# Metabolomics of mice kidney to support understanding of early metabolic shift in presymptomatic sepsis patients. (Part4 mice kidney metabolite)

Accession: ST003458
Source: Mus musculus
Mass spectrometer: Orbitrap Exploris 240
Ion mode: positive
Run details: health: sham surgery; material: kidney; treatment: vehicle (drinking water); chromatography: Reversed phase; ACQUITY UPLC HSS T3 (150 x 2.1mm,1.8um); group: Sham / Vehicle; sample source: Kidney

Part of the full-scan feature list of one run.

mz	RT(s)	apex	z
675.748	557	1.0e6	-
708.485	557	8.5e5	-
749.138	557	8.3e5	-
789.372	557	7.7e5	-
711.880	557	7.2e5	2
946.512	557	6.6e5	-
750.612	557	6.1e5	-
837.683	557	5.9e5	-
710.585	557	5.6e5	-
711.831	557	5.3e5	-
833.272	557	5.0e5	-
749.823	557	4.7e5	-
745.562	557	4.6e5	-
838.741	557	4.5e5	-
708.585	557	4.2e5	-
746.352	557	2.4e6	-
886.416	557	2.3e6	-
886.479	557	1.7e6	-
709.085	557	1.2e6	-
710.285	557	1.1e6	-
747.562	557	1.1e6	1
710.535	557	1.1e6	1
837.565	557	9.2e5	-
749.243	557	9.0e5	-
788.372	557	8.9e5	-
748.875	557	8.7e5	-
746.931	557	8.1e5	-
712.132	557	7.3e5	-
784.091	557	7.0e5	-
788.425	557	6.8e5	-
837.271	557	6.3e5	-
945.710	557	5.7e5	1
837.624	557	4.7e5	-
793.976	557	3.9e5	-
748.036	557	3.9e5	-
837.739	557	3.4e5	-
251.201	558	3.8e6	1
709.485	558	2.0e6	1
709.436	558	1.9e6	-
675.462	558	1.3e6	-
